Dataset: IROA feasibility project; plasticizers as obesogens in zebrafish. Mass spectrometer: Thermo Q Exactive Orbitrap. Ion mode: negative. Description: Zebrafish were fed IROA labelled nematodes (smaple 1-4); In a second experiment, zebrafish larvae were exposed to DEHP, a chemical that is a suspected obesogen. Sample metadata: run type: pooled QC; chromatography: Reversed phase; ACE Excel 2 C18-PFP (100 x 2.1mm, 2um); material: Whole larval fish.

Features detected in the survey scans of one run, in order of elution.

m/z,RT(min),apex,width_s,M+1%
164.927,10.80,1.2e5,7,-
242.943,10.81,1.9e5,7,-
129.976,10.81,8.5e4,6,-
180.973,10.82,1.7e5,6,-
245.081,10.82,8.8e4,4,16
465.249,10.83,4.1e5,2,26
341.156,10.83,2.8e5,2,18
146.961,10.83,9.0e4,39,-
497.276,10.84,9.8e4,2,31
89.024,10.84,9.8e4,10,-
417.213,10.85,7.0e4,3,26
437.054,10.85,1.4e5,2,23
241.144,10.86,9.7e4,8,-
301.166,10.86,3.8e5,2,17
294.620,10.86,1.6e5,2,-
399.222,10.86,1.2e5,3,27
315.117,10.87,1.6e5,4,-
204.066,10.87,4.7e5,2,-
381.154,10.87,3.7e5,3,20
229.144,10.87,1.6e5,3,-
313.120,10.87,9.7e4,2,24
303.134,10.87,1.9e5,2,20
333.145,10.87,1.3e5,2,-
485.276,10.87,7.5e4,2,12
288.099,10.88,3.6e5,3,-
157.064,10.88,2.1e5,3,-
229.061,10.88,1.4e5,2,-
84.081,10.88,1.4e5,2,-
290.094,10.88,1.1e5,3,10
443.157,10.88,1.1e5,3,-
266.116,10.88,9.7e4,3,-
736.401,10.88,1.7e5,2,35
276.145,10.88,9.3e4,2,11
328.116,10.88,9.1e4,2,-
112.998,10.88,7.3e4,29,-
551.256,10.88,1.5e5,2,24
366.115,10.89,3.1e5,4,-
360.098,10.89,2.8e5,3,14
155.862,10.89,9.3e4,2,-
326.127,10.89,7.0e4,3,-
199.097,10.89,4.1e5,2,11
251.128,10.89,2.1e5,3,17
156.269,10.89,1.2e5,3,-
427.214,10.90,7.1e4,5,23
341.156,10.90,1.2e5,3,15
257.139,10.92,7.8e4,2,13
331.176,10.93,1.2e5,2,22
196.025,10.93,9.1e4,11,-
297.047,10.93,7.5e4,2,27
443.158,10.94,1.5e5,3,24
448.308,10.94,9.8e4,2,28
509.274,10.95,6.7e4,2,27
397.221,10.96,1.4e5,2,21
556.323,10.97,3.6e5,2,28
493.246,10.97,1.5e5,2,30
495.296,10.97,1.1e5,2,32
248.080,10.97,4.1e5,14,26
313.165,10.98,1.2e5,3,18
301.166,10.98,7.9e4,2,19
445.244,10.99,1.5e5,2,25
251.126,11.00,2.3e5,2,16
155.071,11.00,9.4e4,3,10
395.168,11.01,1.5e5,2,21
255.630,11.01,1.9e5,2,33
534.252,11.01,8.3e4,2,28
307.079,11.02,4.2e5,3,15
261.075,11.02,3.1e5,2,13
539.247,11.02,1.5e5,2,28
195.103,11.02,1.4e5,2,11
329.062,11.02,1.2e5,3,16
323.045,11.02,8.7e4,3,17
301.166,11.03,7.5e4,3,17
446.291,11.03,4.5e5,2,31
89.024,11.04,8.7e4,2,-
180.973,11.05,1.8e5,30,-
263.129,11.06,1.8e5,3,16
449.277,11.07,1.2e5,4,24
183.103,11.07,7.6e4,3,12
397.221,11.08,1.3e5,3,19
331.176,11.08,1.0e5,2,20
341.195,11.09,3.1e5,3,19
367.157,11.09,1.1e5,3,21
201.150,11.10,2.6e5,2,13
309.131,11.10,1.3e5,3,16
199.133,11.10,6.9e4,3,11
395.168,11.11,2.6e5,5,20
89.024,11.11,9.7e4,7,-
113.989,11.11,9.5e4,130,-
285.170,11.12,1.2e5,3,18
215.164,11.12,7.7e4,2,14
179.071,11.12,7.2e4,4,-
213.149,11.12,1.7e5,3,13
265.145,11.13,3.5e5,2,15
253.144,11.14,1.7e5,5,17
313.165,11.14,6.8e4,4,22
462.175,11.15,7.4e4,3,23
240.059,11.16,2.0e5,3,-
191.071,11.16,1.3e5,3,12
223.028,11.16,1.2e5,3,-
407.279,11.17,2.2e5,2,30
